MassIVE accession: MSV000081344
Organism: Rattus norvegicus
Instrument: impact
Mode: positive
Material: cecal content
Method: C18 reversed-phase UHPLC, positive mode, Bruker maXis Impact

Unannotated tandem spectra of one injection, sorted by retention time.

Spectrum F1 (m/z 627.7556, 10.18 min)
peak 117.0880 100
peak 175.1295 53
peak 233.1668 44
peak 389.2415 73
peak 447.2806 78
peak 505.3234 69
peak 563.3619 58
peak 623.3870 45
peak 624.3948 43
peak 624.7293 46

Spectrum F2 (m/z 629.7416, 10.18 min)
peak 117.0888 8
peak 175.1288 7
peak 389.2406 7
peak 439.2654 5
peak 447.2834 12
peak 505.3200 6
peak 563.3652 6
peak 621.3996 5
peak 623.3864 5
peak 629.7413 100

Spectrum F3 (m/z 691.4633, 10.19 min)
peak 87.0405 41
peak 99.0788 46
peak 115.0732 45
peak 117.0890 100
peak 157.1202 74
peak 175.1294 63
peak 637.4000 44
peak 688.1096 42
peak 688.4443 98
peak 688.7723 56

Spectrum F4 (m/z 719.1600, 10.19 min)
peak 99.0787 14
peak 115.0724 14
peak 117.0887 29
peak 157.1192 17
peak 175.1287 27
peak 447.2831 15
peak 505.3221 17
peak 716.7861 78
peak 717.1192 100
peak 717.4527 64

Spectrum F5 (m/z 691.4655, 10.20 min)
peak 99.0793 42
peak 117.0886 100
peak 133.0840 59
peak 157.1196 39
peak 175.1312 55
peak 177.1088 40
peak 233.1703 42
peak 405.2393 37
peak 688.1127 60
peak 688.4420 58

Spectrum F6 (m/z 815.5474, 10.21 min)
peak 117.0892 10
peak 175.1301 8
peak 186.1213 7
peak 389.2445 7
peak 447.2838 8
peak 505.3271 8
peak 563.3688 10
peak 621.4087 8
peak 679.4476 7
peak 815.5469 100

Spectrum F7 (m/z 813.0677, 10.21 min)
peak 117.0884 100
peak 175.1305 93
peak 233.1708 66
peak 389.2458 69
peak 447.2849 96
peak 505.3244 95
peak 563.3667 91
peak 621.4059 70
peak 679.4471 71
peak 737.4891 66

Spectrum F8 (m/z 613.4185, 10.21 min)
peak 117.0878 59
peak 133.0835 56
peak 157.1213 56
peak 175.1288 55
peak 389.2426 100
peak 405.2371 60
peak 447.2852 80
peak 463.2757 60
peak 505.3258 55
peak 563.3644 50

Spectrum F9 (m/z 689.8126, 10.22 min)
peak 87.0425 34
peak 99.0777 33
peak 117.0888 74
peak 133.0837 44
peak 157.1192 42
peak 175.1300 48
peak 505.3188 30
peak 687.4381 92
peak 687.7744 100
peak 688.1081 76

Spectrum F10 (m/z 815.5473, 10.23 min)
peak 117.0895 9
peak 175.1303 7
peak 389.2452 7
peak 447.2838 8
peak 505.3270 8
peak 563.3684 8
peak 621.4096 7
peak 679.4479 7
peak 737.4907 5
peak 815.5486 100

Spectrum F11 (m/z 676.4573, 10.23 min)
peak 99.0792 36
peak 117.0882 85
peak 133.0826 51
peak 157.1203 40
peak 175.1306 40
peak 419.2547 32
peak 673.0969 32
peak 673.4363 82
peak 673.7693 100
peak 674.1047 62

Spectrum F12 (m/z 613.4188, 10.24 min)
peak 117.0884 78
peak 175.1302 43
peak 347.1960 40
peak 388.2359 41
peak 389.2450 71
peak 447.2837 100
peak 475.2966 37
peak 505.3268 66
peak 521.3171 37
peak 563.3677 54

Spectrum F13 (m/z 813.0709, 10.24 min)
peak 117.0891 100
peak 157.1190 47
peak 175.1304 90
peak 389.2455 67
peak 447.2845 82
peak 505.3264 73
peak 563.3674 60
peak 621.4075 70
peak 679.4450 55
peak 737.4871 50

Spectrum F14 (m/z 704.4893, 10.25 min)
peak 117.0887 32
peak 175.1299 32
peak 389.2454 26
peak 447.2825 27
peak 505.3264 27
peak 563.3668 24
peak 621.4058 27
peak 702.1133 91
peak 702.4515 100
peak 702.7835 74

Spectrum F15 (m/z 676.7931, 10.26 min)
peak 99.0783 46
peak 115.0736 40
peak 117.0893 100
peak 133.0839 37
peak 157.1203 42
peak 175.1309 44
peak 177.1102 34
peak 233.1704 33
peak 673.4367 39
peak 673.7712 61

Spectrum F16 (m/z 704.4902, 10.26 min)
peak 117.0886 24
peak 175.1307 18
peak 233.1708 16
peak 447.2848 23
peak 505.3268 22
peak 563.3679 18
peak 679.4503 21
peak 702.1171 76
peak 702.4505 100
peak 702.7867 68

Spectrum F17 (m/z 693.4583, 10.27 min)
peak 99.0800 8
peak 117.0897 15
peak 175.1308 11
peak 389.2419 9
peak 447.2788 9
peak 505.3209 9
peak 563.3712 7
peak 621.4067 7
peak 679.4468 7
peak 693.4539 100

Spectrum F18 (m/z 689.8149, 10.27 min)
peak 117.0888 31
peak 133.0853 14
peak 175.1309 25
peak 447.2788 22
peak 505.3223 24
peak 563.3674 20
peak 621.4103 16
peak 687.4398 88
peak 687.7752 100
peak 688.1071 56

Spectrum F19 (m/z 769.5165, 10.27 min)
peak 87.0437 54
peak 115.0737 54
peak 117.0899 100
peak 133.0845 67
peak 157.1203 70
peak 175.1292 87
peak 233.1733 86
peak 765.8281 61
peak 766.1585 83
peak 766.4908 74

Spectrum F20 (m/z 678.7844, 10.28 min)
peak 117.0901 10
peak 133.0847 6
peak 175.1317 7
peak 389.2473 6
peak 433.2717 6
peak 447.2858 8
peak 505.3257 6
peak 563.3702 5
peak 621.4123 6
peak 678.7814 100

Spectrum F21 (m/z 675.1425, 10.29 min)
peak 117.0899 72
peak 133.0850 34
peak 175.1314 53
peak 389.2473 27
peak 433.2761 30
peak 447.2886 30
peak 563.3677 29
peak 672.7697 99
peak 673.1005 100
peak 673.4382 63

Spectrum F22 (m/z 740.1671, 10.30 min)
peak 99.0789 18
peak 117.0909 37
peak 133.0843 18
peak 157.1215 18
peak 175.1325 25
peak 233.1727 16
peak 736.8115 29
peak 737.1516 32
peak 737.4912 38
peak 740.1647 100

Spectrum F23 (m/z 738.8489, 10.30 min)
peak 99.0805 66
peak 115.0736 46
peak 117.0894 79
peak 157.1211 58
peak 175.1310 100
peak 233.1732 51
peak 447.2864 42
peak 736.4750 50
peak 736.8104 83
peak 737.1483 80

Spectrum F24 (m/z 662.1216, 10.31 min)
peak 99.0784 45
peak 115.0737 45
peak 117.0900 100
peak 133.0847 44
peak 175.1328 83
peak 233.1737 49
peak 447.2876 77
peak 505.3303 58
peak 621.4153 47
peak 658.7629 45

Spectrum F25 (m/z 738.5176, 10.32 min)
peak 99.0794 43
peak 117.0901 100
peak 133.0851 42
peak 157.1216 49
peak 175.1311 83
peak 233.1740 40
peak 505.3278 39
peak 736.1444 40
peak 736.4810 65
peak 736.8150 93

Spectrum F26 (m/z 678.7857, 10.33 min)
peak 117.0901 9
peak 175.1306 6
peak 389.2482 8
peak 425.2593 6
peak 447.2919 8
peak 505.3339 8
peak 537.3209 5
peak 563.3718 7
peak 621.4109 6
peak 678.7836 100

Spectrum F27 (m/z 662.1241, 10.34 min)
peak 99.0799 62
peak 117.0907 100
peak 157.1231 52
peak 175.1328 77
peak 447.2902 97
peak 505.3334 69
peak 563.3739 85
peak 621.4161 66
peak 658.7643 58
peak 659.1018 58

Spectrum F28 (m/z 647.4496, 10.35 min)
peak 108.0864 44
peak 115.0751 48
peak 117.0894 100
peak 133.0856 45
peak 175.1320 63
peak 233.1751 46
peak 389.2504 67
peak 447.2879 64
peak 621.4156 47
peak 644.4277 52

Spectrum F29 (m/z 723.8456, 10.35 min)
peak 115.0742 40
peak 117.0905 94
peak 157.1228 46
peak 175.1331 63
peak 233.1737 53
peak 447.2901 48
peak 505.3320 40
peak 563.3772 42
peak 721.4768 40
peak 722.1442 100

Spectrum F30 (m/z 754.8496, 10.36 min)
peak 99.0799 34
peak 115.0751 37
peak 117.0904 58
peak 133.0857 32
peak 157.1226 30
peak 175.1327 65
peak 751.1577 100
peak 751.4932 84
peak 751.8254 45
peak 754.8456 67

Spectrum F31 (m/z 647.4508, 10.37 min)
peak 87.0431 42
peak 99.0803 42
peak 117.0914 100
peak 157.1231 40
peak 175.1342 54
peak 389.2536 55
peak 391.2332 43
peak 447.2925 71
peak 505.3335 55
peak 621.4147 40

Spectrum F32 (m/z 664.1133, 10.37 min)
peak 117.0910 12
peak 133.0870 6
peak 175.1326 8
peak 389.2508 12
peak 447.2925 9
peak 461.2901 7
peak 505.3339 8
peak 563.3778 7
peak 621.4200 7
peak 664.1122 100

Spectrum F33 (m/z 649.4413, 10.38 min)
peak 117.0905 9
peak 175.1334 9
peak 177.1131 6
peak 389.2504 8
peak 391.2319 6
peak 447.2940 11
peak 505.3303 7
peak 563.3792 7
peak 621.4178 8
peak 649.4359 100

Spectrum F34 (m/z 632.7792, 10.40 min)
peak 117.0910 100
peak 175.1337 62
peak 389.2520 50
peak 405.2465 40
peak 447.2930 64
peak 463.2908 40
peak 505.3337 41
peak 563.3759 36
peak 621.4198 41
peak 629.7589 47

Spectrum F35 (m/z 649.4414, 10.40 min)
peak 99.0803 6
peak 117.0907 9
peak 175.1346 7
peak 389.2529 10
peak 391.2346 6
peak 410.2589 7
peak 447.2918 11
peak 505.3384 8
peak 563.3753 9
peak 649.4409 100

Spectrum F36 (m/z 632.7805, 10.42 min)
peak 117.0924 100
peak 133.0864 57
peak 175.1334 67
peak 389.2539 83
peak 405.2523 56
peak 446.2886 56
peak 447.2957 79
peak 505.3398 69
peak 563.3796 64
peak 621.4207 54

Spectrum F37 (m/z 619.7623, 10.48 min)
peak 117.0920 5
peak 389.2568 6
peak 393.9774 7
peak 415.9752 5
peak 447.3021 8
peak 455.9944 5
peak 477.9961 12
peak 540.0132 29
peak 558.0230 11
peak 619.7612 100

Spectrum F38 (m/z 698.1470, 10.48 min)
peak 99.0812 6
peak 115.0773 5
peak 117.0923 10
peak 133.0884 6
peak 157.1264 6
peak 175.1360 10
peak 421.2477 5
peak 447.2999 7
peak 621.4279 5
peak 698.1467 100

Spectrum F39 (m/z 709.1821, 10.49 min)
peak 117.0924 39
peak 175.1360 38
peak 447.2940 30
peak 505.3396 30
peak 563.3768 24
peak 621.4208 26
peak 706.1597 27
peak 706.8121 100
peak 707.1418 89
peak 707.4804 62

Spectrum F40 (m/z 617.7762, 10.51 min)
peak 117.0935 38
peak 389.2603 24
peak 419.2715 20
peak 447.3000 35
peak 477.9961 35
peak 535.3599 25
peak 540.0139 100
peak 558.0243 40
peak 563.3850 22
peak 615.5842 28

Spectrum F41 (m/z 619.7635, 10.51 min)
peak 389.2570 5
peak 393.9783 6
peak 424.2806 5
peak 447.2993 7
peak 476.0035 7
peak 477.9951 13
peak 505.3460 5
peak 540.0143 35
peak 558.0251 10
peak 619.7620 100

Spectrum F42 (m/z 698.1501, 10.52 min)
peak 117.0921 10
peak 133.0878 6
peak 157.1256 5
peak 175.1361 7
peak 425.2723 6
peak 447.3009 8
peak 505.3445 7
peak 621.4299 6
peak 679.4703 5
peak 698.1478 100

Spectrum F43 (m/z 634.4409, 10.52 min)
peak 117.0935 8
peak 175.1363 6
peak 389.2584 7
peak 409.2740 5
peak 447.3013 7
peak 463.2968 5
peak 505.3448 7
peak 563.3833 6
peak 621.4278 5
peak 634.4381 100

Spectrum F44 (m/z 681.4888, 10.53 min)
peak 89.0619 49
peak 99.0831 55
peak 117.0940 100
peak 157.1258 55
peak 175.1368 79
peak 447.3021 56
peak 505.3444 60
peak 678.1307 52
peak 678.4695 76
peak 679.4703 58

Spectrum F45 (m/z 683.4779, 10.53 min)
peak 99.0815 5
peak 117.0936 6
peak 133.0892 5
peak 157.1261 5
peak 175.1374 6
peak 432.2784 5
peak 447.3012 5
peak 505.3470 5
peak 549.3723 5
peak 683.4744 100

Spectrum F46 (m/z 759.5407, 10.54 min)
peak 99.0825 47
peak 115.0784 31
peak 117.0936 100
peak 133.0882 49
peak 157.1259 50
peak 175.1373 81
peak 755.8556 55
peak 756.1843 92
peak 756.5173 100
peak 756.8589 52

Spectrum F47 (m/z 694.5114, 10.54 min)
peak 117.0936 36
peak 157.1253 21
peak 175.1364 26
peak 389.2602 26
peak 447.3022 31
peak 563.3879 24
peak 621.4318 26
peak 692.1382 91
peak 692.4719 100
peak 692.8055 70

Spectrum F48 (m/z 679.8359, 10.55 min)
peak 117.0941 96
peak 175.1377 65
peak 389.2601 36
peak 447.3013 65
peak 505.3478 53
peak 563.3879 48
peak 609.3928 36
peak 677.4644 100
peak 677.7960 97
peak 678.1297 85

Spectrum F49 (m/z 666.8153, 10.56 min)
peak 117.0932 100
peak 157.1253 36
peak 175.1383 51
peak 389.2624 55
peak 439.2877 38
peak 447.3020 57
peak 505.3479 43
peak 663.4616 61
peak 663.7942 48
peak 664.1263 46

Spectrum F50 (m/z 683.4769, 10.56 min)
peak 117.0933 9
peak 175.1381 7
peak 389.2592 7
peak 409.2723 5
peak 432.2806 6
peak 447.3047 8
peak 505.3460 8
peak 563.3876 5
peak 621.4328 5
peak 683.4747 100

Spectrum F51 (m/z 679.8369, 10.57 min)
peak 99.0825 34
peak 117.0950 56
peak 175.1369 40
peak 389.2572 36
peak 447.3029 47
peak 505.3470 43
peak 621.4335 41
peak 677.4602 93
peak 677.7978 100
peak 678.1342 66

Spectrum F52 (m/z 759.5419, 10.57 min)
peak 99.0824 53
peak 115.0781 37
peak 117.0937 85
peak 133.0890 55
peak 157.1272 71
peak 175.1379 73
peak 233.1802 39
peak 755.8500 89
peak 756.1830 98
peak 756.5198 100

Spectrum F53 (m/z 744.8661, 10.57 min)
peak 99.0815 34
peak 115.0768 32
peak 117.0941 79
peak 133.0890 52
peak 157.1257 43
peak 175.1365 52
peak 741.1823 66
peak 741.5153 78
peak 741.8486 100
peak 742.1790 44

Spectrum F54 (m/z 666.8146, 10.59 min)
peak 87.0464 52
peak 99.0825 68
peak 117.0932 100
peak 133.0894 48
peak 175.1363 88
peak 389.2593 63
peak 447.3018 71
peak 505.3458 65
peak 563.3856 54
peak 621.4298 56

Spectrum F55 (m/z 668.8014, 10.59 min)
peak 117.0937 8
peak 157.1265 4
peak 175.1374 6
peak 389.2622 7
peak 439.2891 6
peak 447.3003 6
peak 505.3459 6
peak 563.3881 5
peak 621.4327 6
peak 668.7996 100

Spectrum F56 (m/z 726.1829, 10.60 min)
peak 117.0942 19
peak 175.1365 16
peak 389.2593 17
peak 409.2765 18
peak 438.2971 19
peak 447.3027 15
peak 467.3210 18
peak 496.3412 18
peak 679.4718 15
peak 726.1816 100

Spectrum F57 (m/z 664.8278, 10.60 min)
peak 117.0940 100
peak 175.1370 88
peak 389.2583 74
peak 410.2701 53
peak 439.2914 52
peak 447.3047 98
peak 505.3451 71
peak 563.3885 69
peak 621.4336 67
peak 663.1191 54

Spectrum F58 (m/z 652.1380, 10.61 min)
peak 117.0932 100
peak 175.1369 81
peak 233.1819 43
peak 389.2579 57
peak 447.3020 70
peak 505.3458 43
peak 563.3876 58
peak 621.4299 40
peak 648.7870 42
peak 649.1162 72

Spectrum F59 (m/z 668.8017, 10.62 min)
peak 117.0943 8
peak 389.2588 6
peak 391.2415 6
peak 410.2623 4
peak 439.2894 5
peak 447.3048 6
peak 505.3438 7
peak 563.3897 6
peak 621.4293 6
peak 668.7999 100

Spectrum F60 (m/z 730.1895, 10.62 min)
peak 99.0825 29
peak 117.0933 49
peak 133.0894 29
peak 175.1375 46
peak 695.4711 21
peak 726.5153 100
peak 726.8437 90
peak 727.1690 79
peak 727.5020 56
peak 727.8397 34
